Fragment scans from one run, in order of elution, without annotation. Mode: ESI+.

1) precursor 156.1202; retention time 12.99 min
strong (>30%): 105.073 133.104
medium (5-30%): 113.964 72.937 77.042 114.965 132.977
weak (<5%): 81.000 131.974 93.037 90.948 91.948

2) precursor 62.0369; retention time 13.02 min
strong (>30%): 62.037
weak (<5%): 56.405 52.671

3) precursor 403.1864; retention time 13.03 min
strong (>30%): 367.209 403.186
medium (5-30%): 281.135 385.310
weak (<5%): 145.101 385.173 99.044 95.086 151.113 304.327 81.033 173.784

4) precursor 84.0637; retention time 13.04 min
strong (>30%): 56.050
medium (5-30%): 79.006

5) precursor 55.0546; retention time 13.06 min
strong (>30%): 55.055 53.039
medium (5-30%): 53.003
weak (<5%): 51.023

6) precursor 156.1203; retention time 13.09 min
strong (>30%): 105.073 133.104
medium (5-30%): 114.966 113.964 72.937 132.977 77.042 90.948 131.974 93.037
weak (<5%): 121.068 96.089 123.083

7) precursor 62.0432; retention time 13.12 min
strong (>30%): 62.043 62.037

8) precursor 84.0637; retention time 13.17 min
strong (>30%): 56.050
medium (5-30%): 67.999

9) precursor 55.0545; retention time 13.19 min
strong (>30%): 55.055 53.039
medium (5-30%): 53.003
weak (<5%): 51.023

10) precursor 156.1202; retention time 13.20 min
strong (>30%): 105.073 133.104
medium (5-30%): 113.964 114.965 72.937 132.977 131.974 90.948 77.042 73.937 93.037 91.948
weak (<5%): 121.068

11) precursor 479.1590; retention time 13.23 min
strong (>30%): 479.155 443.180 407.204
medium (5-30%): 425.164
weak (<5%): 389.194 441.162 405.188 149.096 91.092 70.000 55.054

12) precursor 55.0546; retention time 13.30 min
strong (>30%): 55.055 53.039
medium (5-30%): 53.003

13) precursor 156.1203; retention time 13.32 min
strong (>30%): 105.073 114.966 113.964 133.104 72.937 132.976
medium (5-30%): 131.974 90.948 73.938 91.948 77.042 108.958 93.037
weak (<5%): 123.083

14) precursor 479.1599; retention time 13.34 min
strong (>30%): 479.156 443.180 407.204
medium (5-30%): 389.194
weak (<5%): 184.074 441.168 92.080 425.169 405.189 291.156

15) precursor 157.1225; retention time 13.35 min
strong (>30%): 115.964 133.975
medium (5-30%): 74.938 92.948 69.070
weak (<5%): 139.112 55.055 83.049 97.101 157.122 110.959

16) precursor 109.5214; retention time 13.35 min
strong (>30%): 87.004 96.009
weak (<5%): 72.937 67.054 77.999 86.006

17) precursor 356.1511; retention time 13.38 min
strong (>30%): 315.125 333.136
medium (5-30%): 297.114 279.104
weak (<5%): 313.109

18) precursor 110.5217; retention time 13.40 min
strong (>30%): 87.004 97.010 88.004
medium (5-30%): 96.009
weak (<5%): 72.937 77.999 90.948 106.015

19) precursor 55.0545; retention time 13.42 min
strong (>30%): 55.055 53.039
medium (5-30%): 53.003
weak (<5%): 51.023

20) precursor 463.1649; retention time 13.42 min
strong (>30%): 463.161 427.185 391.209
medium (5-30%): 373.199 184.073 427.272 409.174 425.167 389.192
weak (<5%): 342.365 362.175 92.080 185.237 350.762

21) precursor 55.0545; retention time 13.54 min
strong (>30%): 55.055 53.039
medium (5-30%): 53.003

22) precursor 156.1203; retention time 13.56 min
strong (>30%): 105.073 133.104
medium (5-30%): 113.964 72.937 114.966 77.042 131.974 132.976 93.037 90.948
weak (<5%): 73.938 123.084 121.068 87.062

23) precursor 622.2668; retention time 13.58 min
strong (>30%): 184.073
medium (5-30%): 104.107 622.269
weak (<5%): 86.096

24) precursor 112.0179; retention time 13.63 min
strong (>30%): 98.007 89.002
medium (5-30%): 70.942 88.952 107.012 97.009 110.025 88.004
weak (<5%): 79.996 106.963 70.958 59.930

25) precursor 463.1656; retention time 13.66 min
strong (>30%): 463.160 427.184
medium (5-30%): 391.208 425.170 184.074 389.191 373.198
weak (<5%): 446.291 76.039 389.148 368.160 81.070 378.133 159.117

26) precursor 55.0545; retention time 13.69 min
strong (>30%): 55.055 53.039
medium (5-30%): 53.003

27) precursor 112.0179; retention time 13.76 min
strong (>30%): 98.007 89.002
medium (5-30%): 70.942 107.012 88.952 88.004 97.009
weak (<5%): 110.025 95.060

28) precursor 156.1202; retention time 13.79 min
strong (>30%): 105.073 133.104
medium (5-30%): 77.042 93.037
weak (<5%): 123.083

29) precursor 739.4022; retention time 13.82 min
strong (>30%): 353.229 184.073 409.162
medium (5-30%): 185.077 186.078 662.502 721.572 86.096
weak (<5%): 104.107

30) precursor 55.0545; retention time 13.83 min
strong (>30%): 55.055 53.039
medium (5-30%): 53.003

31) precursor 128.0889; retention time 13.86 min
strong (>30%): 77.042 105.073 93.037
medium (5-30%): 81.000 62.990 128.089 75.026 59.031 96.995
weak (<5%): 79.021 82.065 121.068 123.084

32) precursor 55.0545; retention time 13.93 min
strong (>30%): 55.055 53.039
medium (5-30%): 53.003
weak (<5%): 51.023 50.897

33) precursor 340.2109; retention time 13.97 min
strong (>30%): 149.023 92.082 121.909 211.214

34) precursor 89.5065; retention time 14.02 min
strong (>30%): 87.004 72.937
medium (5-30%): 72.081 55.935 74.998 77.999
weak (<5%): 72.044 71.929 84.003

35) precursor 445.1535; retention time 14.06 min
strong (>30%): 445.152 409.175
medium (5-30%): 184.073 373.198 409.255
weak (<5%): 367.337 371.184 391.167 95.086 57.070 427.361 407.161

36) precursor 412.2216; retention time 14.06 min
strong (>30%): 376.246 412.223
medium (5-30%): 354.264 184.074

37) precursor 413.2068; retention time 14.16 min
strong (>30%): 413.205
medium (5-30%): 105.070 377.229
weak (<5%): 184.073 375.213 92.083 149.023 359.219 92.077 121.064 141.127 383.463 330.176 61.081

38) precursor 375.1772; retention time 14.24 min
strong (>30%): 375.175
medium (5-30%): 263.053 337.226
weak (<5%): 115.037 89.060 229.037 92.080 123.034

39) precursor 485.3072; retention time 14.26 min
strong (>30%): 74.096
weak (<5%): 184.073 412.218 75.100

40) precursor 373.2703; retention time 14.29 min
strong (>30%): 335.219
medium (5-30%): 219.990 295.227 238.001 277.216 337.226
weak (<5%): 196.975 332.114 214.985 141.127 169.122

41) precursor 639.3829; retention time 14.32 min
strong (>30%): 323.123 361.232
medium (5-30%): 62.982
weak (<5%): 210.998

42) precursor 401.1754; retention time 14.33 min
strong (>30%): 401.173 302.144
medium (5-30%): 140.032 383.331 301.139 289.051 189.016 122.021 190.018 288.047
weak (<5%): 92.081 365.225 171.004 149.022

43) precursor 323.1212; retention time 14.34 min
strong (>30%): 62.982 323.123
medium (5-30%): 210.998

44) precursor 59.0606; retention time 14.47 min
strong (>30%): 59.061
weak (<5%): 56.532

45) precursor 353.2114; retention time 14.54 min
strong (>30%): 305.245 325.330
medium (5-30%): 184.073 120.839 200.233 271.900 207.086 74.998
weak (<5%): 55.059 305.212

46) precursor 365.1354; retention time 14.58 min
strong (>30%): 365.136
weak (<5%): 89.060 59.049 243.099 133.085 157.102 85.101 247.823 92.082 103.860 146.922

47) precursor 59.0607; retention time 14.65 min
strong (>30%): 59.061
weak (<5%): 52.155

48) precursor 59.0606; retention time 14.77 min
strong (>30%): 59.061 59.069
medium (5-30%): 59.049

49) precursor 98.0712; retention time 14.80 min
strong (>30%): 98.071
medium (5-30%): 57.045 70.065 56.050 81.045 71.060 72.937
weak (<5%): 87.004 57.053 63.059 54.078 54.936 55.055

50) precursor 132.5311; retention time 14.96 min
strong (>30%): 98.007 89.002
medium (5-30%): 117.959 107.012 97.010 86.096 88.004 118.968
weak (<5%): 110.025 79.997 119.031 101.011 88.022

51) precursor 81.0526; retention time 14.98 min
strong (>30%): 54.034 81.053

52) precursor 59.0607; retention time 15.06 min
strong (>30%): 59.061
weak (<5%): 50.236 55.546

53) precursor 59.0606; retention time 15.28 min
strong (>30%): 59.061 59.069
medium (5-30%): 59.049

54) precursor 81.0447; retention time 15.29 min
strong (>30%): 54.034
medium (5-30%): 79.054 53.039

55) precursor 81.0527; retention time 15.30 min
strong (>30%): 54.034 81.053
weak (<5%): 79.054

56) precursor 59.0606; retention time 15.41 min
strong (>30%): 59.061
weak (<5%): 54.119

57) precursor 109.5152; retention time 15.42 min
strong (>30%): 87.004
medium (5-30%): 96.009 69.045
weak (<5%): 68.050 86.006 77.999 72.937 82.065

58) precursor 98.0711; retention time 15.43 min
strong (>30%): 98.071
medium (5-30%): 70.065 57.045 56.050 81.045 56.037 72.937 87.004 57.053
weak (<5%): 71.060

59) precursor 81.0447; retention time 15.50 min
strong (>30%): 54.034 81.045

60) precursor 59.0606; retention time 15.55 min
strong (>30%): 59.061
weak (<5%): 54.837

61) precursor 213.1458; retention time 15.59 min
strong (>30%): 213.146
medium (5-30%): 121.957 92.081 99.080

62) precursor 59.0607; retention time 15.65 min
strong (>30%): 59.061
weak (<5%): 54.353 53.300

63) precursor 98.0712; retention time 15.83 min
strong (>30%): 98.071
medium (5-30%): 57.045 70.065 56.050 81.045
weak (<5%): 71.060 56.037 56.943 71.069 54.034 72.937 73.039 57.021

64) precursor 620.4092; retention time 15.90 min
strong (>30%): 620.410
medium (5-30%): 68.934
weak (<5%): 68.923 68.990 68.930 500.363 92.080

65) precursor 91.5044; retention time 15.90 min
strong (>30%): 52.019 89.002 59.930
medium (5-30%): 65.039

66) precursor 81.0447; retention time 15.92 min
strong (>30%): 54.034 81.045
weak (<5%): 79.054

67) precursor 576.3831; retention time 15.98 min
strong (>30%): 576.384
medium (5-30%): 64.042
weak (<5%): 64.032 64.039 456.336 184.074 359.003

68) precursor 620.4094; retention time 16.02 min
strong (>30%): 620.410
medium (5-30%): 68.934
weak (<5%): 68.923 68.990 68.930 500.365 184.071 92.077 68.986 92.082

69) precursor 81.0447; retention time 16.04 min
strong (>30%): 54.034 81.045
weak (<5%): 79.054

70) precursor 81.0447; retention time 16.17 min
strong (>30%): 54.034 81.045
medium (5-30%): 79.054

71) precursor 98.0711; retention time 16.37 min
strong (>30%): 98.071
medium (5-30%): 70.065 81.045 57.045 56.050 57.053

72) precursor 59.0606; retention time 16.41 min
strong (>30%): 59.061
medium (5-30%): 59.049 59.069

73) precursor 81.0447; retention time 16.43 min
strong (>30%): 54.034 81.045
medium (5-30%): 79.054

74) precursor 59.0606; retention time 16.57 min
strong (>30%): 59.061
weak (<5%): 54.112

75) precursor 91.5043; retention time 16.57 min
strong (>30%): 52.019 89.002
medium (5-30%): 59.930 65.039

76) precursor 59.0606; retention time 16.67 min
strong (>30%): 59.061
weak (<5%): 55.599

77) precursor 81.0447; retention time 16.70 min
strong (>30%): 54.034
medium (5-30%): 54.042 79.054 53.039

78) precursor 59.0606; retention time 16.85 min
strong (>30%): 59.061
weak (<5%): 53.108 51.593

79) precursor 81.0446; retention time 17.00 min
strong (>30%): 54.034 81.045
medium (5-30%): 79.054
weak (<5%): 55.890 76.083

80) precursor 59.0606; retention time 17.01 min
strong (>30%): 59.061
weak (<5%): 51.026

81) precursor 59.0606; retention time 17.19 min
strong (>30%): 59.061 59.049
medium (5-30%): 59.069

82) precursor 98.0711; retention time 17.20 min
strong (>30%): 98.071
medium (5-30%): 70.065 57.045 81.045 56.050
weak (<5%): 81.070 51.046

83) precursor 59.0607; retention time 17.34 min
strong (>30%): 59.061
weak (<5%): 56.097

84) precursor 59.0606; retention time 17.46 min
strong (>30%): 59.061 59.069
medium (5-30%): 59.050

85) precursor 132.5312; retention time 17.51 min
strong (>30%): 98.007 89.002
medium (5-30%): 117.959 107.013 97.010 86.096 88.004 118.967 101.011 110.025 88.021
weak (<5%): 62.929 100.014 119.031

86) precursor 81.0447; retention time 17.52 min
strong (>30%): 54.034 81.045

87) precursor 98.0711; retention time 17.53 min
strong (>30%): 98.071
medium (5-30%): 57.045 56.050 70.065 81.045 56.037 72.937
weak (<5%): 71.068 64.032 94.093

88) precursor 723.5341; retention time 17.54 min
strong (>30%): 540.475 664.468
medium (5-30%): 86.096 146.982 339.251
weak (<5%): 664.571 60.052

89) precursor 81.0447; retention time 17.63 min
strong (>30%): 54.034 81.045
medium (5-30%): 79.054

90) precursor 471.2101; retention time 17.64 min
strong (>30%): 471.212
medium (5-30%): 176.992 317.209
weak (<5%): 453.201 142.937 273.935 167.039 113.950 64.088 62.064

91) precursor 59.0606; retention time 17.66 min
strong (>30%): 59.061
weak (<5%): 56.279

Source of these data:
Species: Homo sapiens
Sample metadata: method: LC-MS/MS positive, data-dependent MS2 setting IE1; material: serum (reference material SRM 909c)
Dataset: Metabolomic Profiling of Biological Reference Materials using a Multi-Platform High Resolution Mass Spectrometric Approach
